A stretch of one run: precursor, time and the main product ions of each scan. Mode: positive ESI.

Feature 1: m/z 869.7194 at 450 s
mz,intensity
184.0727,14
811.6637,100
869.7155,13

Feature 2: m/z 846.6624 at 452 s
mz,intensity
184.0732,11
788.6108,100
846.6562,22

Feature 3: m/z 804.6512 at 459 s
mz,intensity
184.0735,24
185.0778,3
359.2541,2
446.3354,1
621.4877,3
624.6129,3
642.6141,1
642.6359,1
663.5660,3
736.5629,1
737.5614,2
745.4688,4
745.4952,2
746.5424,1
746.5994,40
773.6371,2
773.6671,1
788.6262,2
795.6349,2
796.6363,2
799.6671,1
804.6520,100

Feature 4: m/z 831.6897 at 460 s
mz,intensity
184.0732,28
755.6471,1
772.6129,1
773.6463,48
829.0226,1
831.6901,100

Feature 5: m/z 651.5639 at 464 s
mz,intensity
59.0632,39
59.0864,1
195.0347,5
342.1863,4
355.3283,1
651.5580,100

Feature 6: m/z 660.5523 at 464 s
mz,intensity
109.0999,2
135.1164,2
171.1145,1
175.1491,2
177.1613,3
185.1314,2
201.1618,2
203.1421,2
203.1799,7
243.2105,1
247.2426,2
265.2501,3
269.2257,10
287.2388,11
313.2658,2
337.2774,6
339.2881,88
361.2734,17
363.2861,5
625.5135,75
643.5258,51
660.5512,100

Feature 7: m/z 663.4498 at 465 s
mz,intensity
327.0792,1
383.1382,2
439.2031,10
495.2620,37
551.3246,31
607.3875,36
661.3401,1
663.4484,100

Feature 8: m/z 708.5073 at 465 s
mz,intensity
383.1372,2
439.1953,4
495.2614,21
551.3262,25
607.3876,35
651.2156,1
659.5853,1
661.3189,1
663.4488,71
667.1860,1
667.2420,11
708.5047,100

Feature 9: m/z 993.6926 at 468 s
mz,intensity
184.0733,11
798.6318,1
799.6627,100
993.6901,23

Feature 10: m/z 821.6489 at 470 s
mz,intensity
184.0727,3
638.5816,11
762.5723,21
763.6012,11
819.0024,1
821.6445,100

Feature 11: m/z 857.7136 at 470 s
mz,intensity
184.0730,16
799.6627,100
857.7134,20

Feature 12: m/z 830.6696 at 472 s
mz,intensity
184.0727,17
385.2722,3
446.3375,2
647.4846,1
689.5779,1
771.4948,1
772.6164,100
830.6680,59

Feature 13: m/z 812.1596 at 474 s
mz,intensity
184.0730,100
264.2691,8
626.5783,9
627.5834,5
628.5879,11
631.6193,8
652.5934,11
653.6112,4
750.5705,16
751.5818,8
752.5735,13
776.5862,9
776.6194,6
777.5895,12
787.6586,45
787.7041,5
788.6137,7
788.6669,33
793.6723,23
809.6439,75
810.6524,53
812.1585,34

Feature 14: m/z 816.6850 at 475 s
mz,intensity
184.0729,17
185.0765,5
186.0772,3
654.6295,1
758.5663,15
798.6719,1
816.6881,100

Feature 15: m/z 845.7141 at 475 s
mz,intensity
184.0734,17
787.5871,2
787.6646,100
845.7110,17

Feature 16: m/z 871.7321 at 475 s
mz,intensity
184.0732,15
795.6690,1
813.6801,100
871.7343,13

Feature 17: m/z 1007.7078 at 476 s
mz,intensity
184.0731,11
813.6796,100
1007.7046,23

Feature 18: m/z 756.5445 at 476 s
mz,intensity
184.0732,22
263.2349,2
317.3212,2
322.3410,3
333.3173,5
335.3333,7
337.2723,100
339.2914,9
340.3521,2
365.3006,10
367.3286,6
392.3051,3
418.3073,2
420.3235,51
460.2739,11
488.3222,3
494.3438,3
551.5022,2
597.5568,4
615.5414,8
615.5684,35
738.5738,5

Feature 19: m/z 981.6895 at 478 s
mz,intensity
184.0725,13
786.5934,1
787.6641,100
981.6855,23

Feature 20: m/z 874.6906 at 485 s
mz,intensity
184.0732,38
815.6937,5
816.6488,100

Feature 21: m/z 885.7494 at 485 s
mz,intensity
184.0729,13
826.6618,1
827.6930,100
885.7462,11

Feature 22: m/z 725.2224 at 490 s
mz,intensity
59.0625,30
195.0374,3
321.2116,2
445.0278,9
621.0390,32
643.5307,3
706.9511,9
725.2266,100

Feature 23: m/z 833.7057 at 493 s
mz,intensity
184.0732,14
185.0757,1
631.6220,1
650.5176,1
650.5869,2
671.6729,1
692.6035,1
774.5175,1
774.5743,2
775.6407,6
804.1299,1
833.6981,100

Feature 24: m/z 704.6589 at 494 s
mz,intensity
59.0628,8
59.0765,2
184.0760,11
185.0767,1
264.2664,1
628.6046,3
702.4010,1
704.6595,100

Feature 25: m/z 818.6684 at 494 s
mz,intensity
184.0734,36
185.0768,4
186.0761,1
195.0297,1
640.6018,3
652.5994,5
759.5723,2
760.5820,100
760.6531,2
761.0190,2
764.5928,9
776.5844,11
801.6720,8
801.6994,9
813.6810,20
816.1260,1

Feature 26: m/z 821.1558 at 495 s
mz,intensity
184.0698,1
184.0777,2
378.3802,2
600.6146,6
601.6002,2
618.6149,7
619.6115,1
761.6200,1
762.5818,12
762.6021,2
763.5999,1
780.5681,1
791.6079,3
791.6208,3
801.6299,1
801.6799,1
802.6732,6
816.7167,3
818.5226,2
821.1562,100

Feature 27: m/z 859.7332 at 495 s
mz,intensity
184.0732,16
764.6019,1
801.6797,100
859.7329,11

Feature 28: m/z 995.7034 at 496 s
mz,intensity
184.0735,12
801.6792,100
995.7065,23

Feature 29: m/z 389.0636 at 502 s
mz,intensity
116.9680,23
134.9787,3
152.9885,2
195.0360,100
329.0085,1
371.0544,18
389.0644,6

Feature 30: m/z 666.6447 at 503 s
mz,intensity
59.0628,5
252.2669,1
262.2503,1
263.2368,1
264.2664,1
265.2516,1
282.2777,2
300.2857,1
311.2969,9
337.2750,4
369.0897,1
369.3354,5
590.5988,2
608.5880,1
618.6077,1
621.3035,1
630.6121,1
630.6324,1
631.5614,15
648.6258,14
649.4004,1
666.6408,100

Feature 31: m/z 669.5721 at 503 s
mz,intensity
59.0631,11
60.0669,1
195.0392,3
283.2575,1
572.3635,2
633.6106,2
633.6343,4
651.6125,1
651.6461,7
652.4198,1
669.5717,100

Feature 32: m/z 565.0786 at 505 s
mz,intensity
116.9695,1
195.0359,22
268.9529,3
310.9948,7
329.0075,12
353.0435,3
369.8667,1
371.0531,100
565.0811,10

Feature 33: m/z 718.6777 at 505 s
mz,intensity
59.0621,3
59.0665,1
184.0735,17
311.2906,1
369.3571,4
524.3279,3
524.3482,2
642.6088,6
701.5706,3
718.6743,100

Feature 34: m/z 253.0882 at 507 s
mz,intensity
59.0634,44
88.9372,2
92.9335,1
114.9557,3
116.9685,67
134.9800,5
152.9891,2
159.0143,1
195.0359,100
253.0902,13

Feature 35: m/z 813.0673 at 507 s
mz,intensity
184.0722,8
252.2691,2
264.2680,26
282.2852,1
602.6276,2
614.6226,12
616.6342,1
632.6288,47
650.6390,5
794.6813,100
795.6788,2
809.6503,3
810.5847,1

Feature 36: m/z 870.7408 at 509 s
mz,intensity
184.0720,9
264.2700,2
282.2743,1
614.6279,2
632.6191,2
632.6443,3
654.5880,2
778.5920,3
794.6337,1
794.6799,10
812.6083,36
812.6786,5
812.7151,4
815.7096,3
816.7056,1
837.6540,1
837.7000,2
838.7009,1
839.6710,1
852.7303,2
867.9764,1
870.7415,100

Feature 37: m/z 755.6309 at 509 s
mz,intensity
59.0624,5
59.0703,1
370.3544,2
482.3590,1
604.6008,5
614.6118,5
697.5869,8
755.6205,100

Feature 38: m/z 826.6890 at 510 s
mz,intensity
184.0733,30
278.2899,2
646.6489,2
654.6116,13
767.4884,2
767.5899,1
768.5932,4
778.6039,21
808.6958,6
813.6801,1
814.6761,2
815.6945,100
816.6716,2
816.7083,2
823.9804,1
824.0319,1

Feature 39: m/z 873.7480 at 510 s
mz,intensity
184.0736,14
815.6955,100
873.7457,12

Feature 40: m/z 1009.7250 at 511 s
mz,intensity
184.0733,12
815.6948,100
1009.7262,25

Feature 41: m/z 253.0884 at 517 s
mz,intensity
59.0635,41
88.9377,2
114.9527,2
116.9687,61
134.9789,5
152.9888,2
195.0362,100
253.0887,11

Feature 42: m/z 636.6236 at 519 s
mz,intensity
264.2679,11
266.2869,2
278.2847,29
282.2803,2
296.2950,5
588.5992,1
588.6216,1
600.6022,8
616.6528,1
618.6144,100
636.6263,23

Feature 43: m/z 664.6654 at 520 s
mz,intensity
59.0636,13
267.2938,1
278.2856,9
279.2879,10
280.2901,5
280.3020,1
297.2926,2
365.3028,1
369.3489,3
377.2666,1
552.3300,3
606.6146,2
628.6296,4
629.5579,3
629.6244,1
644.6292,2
645.6324,2
646.6360,48
647.5317,2
647.5555,2
647.6530,1
664.6658,100

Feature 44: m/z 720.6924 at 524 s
mz,intensity
59.0630,10
184.0761,3
369.3494,2
579.5330,11
644.6178,2
644.6453,2
685.6138,1
718.4056,1
720.6923,100

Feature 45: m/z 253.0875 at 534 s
mz,intensity
59.0636,44
88.9370,3
114.9529,2
116.9684,70
134.9791,5
152.9901,2
195.0365,100
253.0903,10

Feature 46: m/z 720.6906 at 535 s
mz,intensity
59.0611,4
59.0651,8
147.1144,4
161.1301,3
175.1403,4
184.0758,10
253.2454,4
335.2265,12
337.2692,6
369.3547,44
519.4498,5
579.5204,45
579.5446,5
621.6371,8
685.6034,6
703.5570,15
720.6910,100

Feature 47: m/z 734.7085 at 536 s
mz,intensity
59.0636,11
59.0725,1
184.0738,18
356.9896,2
369.0263,1
369.3564,7
674.6207,2
687.3487,2
734.7100,100

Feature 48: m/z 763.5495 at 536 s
mz,intensity
59.0640,5
59.0742,1
184.0765,17
371.0643,4
447.3231,2
465.3297,3
632.6340,2
763.5516,100

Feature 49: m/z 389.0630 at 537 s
mz,intensity
116.9682,26
134.9786,4
152.9883,2
195.0361,100
329.0065,1
371.0540,19
389.0638,6

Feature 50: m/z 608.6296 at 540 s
mz,intensity
195.0331,1
268.2998,23
286.3051,4
286.3199,1
340.3555,6
340.3718,1
372.2509,1
573.5913,1
590.6201,26
591.5635,3
606.6568,1
608.6326,100

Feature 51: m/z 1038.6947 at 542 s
mz,intensity
116.9719,3
184.0760,2
195.0352,45
282.2831,3
308.2977,3
310.3094,3
311.3098,2
371.0542,62
371.0932,3
389.0637,100
614.5665,5
672.6403,2
756.5312,2
844.6702,16
844.7119,16
844.7662,5
953.5236,3
985.7508,13
1021.7798,2
1021.8235,6
1021.8587,2
1038.6943,12

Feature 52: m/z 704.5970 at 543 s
mz,intensity
135.1170,1
147.1168,2
161.1331,3
175.1473,2
184.0748,7
185.0760,1
189.1618,1
203.1817,1
215.1784,2
219.2056,1
233.2237,2
243.2142,3
247.2448,1
259.2434,2
265.1899,1
273.2495,1
287.2710,2
301.2157,7
367.3362,10
369.3506,100
669.5634,22
704.5912,60

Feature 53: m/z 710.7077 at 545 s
mz,intensity
59.0634,11
278.2812,2
279.2871,2
341.2091,1
369.3474,1
608.3952,1
617.6481,1
629.6386,1
634.6283,1
634.6517,1
647.6547,11
652.6416,1
652.6582,1
664.6589,1
665.6567,5
669.2302,1
675.6219,1
710.7092,100

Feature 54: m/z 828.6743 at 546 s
mz,intensity
116.9667,1
184.0736,12
195.0362,10
517.4231,1
597.4858,5
599.4874,1
599.5074,2
625.5235,1
645.4680,2
769.4770,3
770.5958,1
770.6326,1
810.6832,1
811.6025,1
828.6827,100

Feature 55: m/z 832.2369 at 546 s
mz,intensity
184.0728,9
185.0776,1
221.0838,4
225.0390,1
281.0498,6
295.0938,1
299.0645,2
341.0158,4
355.0699,28
359.0350,1
415.0379,6
429.0834,5
489.2433,1
503.0933,3
503.1194,2
577.1271,3
599.5076,1
600.4953,3
649.5333,1
773.6478,1
815.2131,1
832.2338,100

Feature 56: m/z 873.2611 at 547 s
mz,intensity
59.0623,6
59.0691,1
184.0751,16
195.0339,14
669.4347,4
814.6180,6
814.6813,13
814.7054,1
815.7128,3
873.2676,100

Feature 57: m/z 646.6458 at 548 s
mz,intensity
252.2681,1
264.2695,11
266.2869,1
278.2847,11
282.2809,1
287.2671,1
292.3010,2
296.2939,2
368.3866,2
369.3567,4
370.3567,3
382.4043,1
616.6078,1
628.6347,10
644.5780,1
646.6445,100

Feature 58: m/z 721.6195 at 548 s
mz,intensity
59.0630,16
184.0709,3
538.4932,4
579.5446,1
580.5355,10
622.6425,6
634.6434,3
658.6465,2
686.6260,3
721.6193,100

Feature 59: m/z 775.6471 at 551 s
mz,intensity
59.0621,3
111.0881,2
184.0738,10
185.0723,2
195.0385,2
374.2780,1
658.6427,1
757.7137,1
758.7124,2
775.6456,100

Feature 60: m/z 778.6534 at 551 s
mz,intensity
184.0748,2
209.0175,2
221.0465,10
235.0274,2
237.0421,6
239.0561,3
253.0392,4
473.3302,14
479.2935,2
491.3358,15
547.4667,9
549.4879,6
577.5260,2
710.3853,3
719.4723,2
725.6108,3
731.5798,8
743.6169,67
760.6480,2
760.7352,3
761.6307,22
778.6541,100

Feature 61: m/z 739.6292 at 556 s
mz,intensity
59.0631,15
440.3929,3
451.2941,7
680.6165,22
680.6448,5
681.6438,5
722.5941,8
739.6336,100

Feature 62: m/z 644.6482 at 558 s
mz,intensity
641.6044,3
644.6390,100

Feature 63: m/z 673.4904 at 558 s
mz,intensity
358.3411,17
370.3561,3
371.3514,5
636.5908,3
638.6127,100
640.6209,3
641.6268,2
649.6237,2
656.3369,3
656.6037,2
664.6348,2

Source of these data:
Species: Homo sapiens
Study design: Serum from breast cancer patients was profiled by untargeted metabolomics and lipidomics before and after 3 months of aromatase inhibitor therapy. Half of the patients stopped treatment within 6 months because of arthralgia; the other half stayed on therapy for at least 24 months without significant arthralgia. The aim is to find the effects of therapy and profile changes linked to symptoms.
Time: baseline
Clinical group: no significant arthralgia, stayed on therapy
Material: serum
Treatment: before aromatase inhibitor therapy
Method: positive mode
Study: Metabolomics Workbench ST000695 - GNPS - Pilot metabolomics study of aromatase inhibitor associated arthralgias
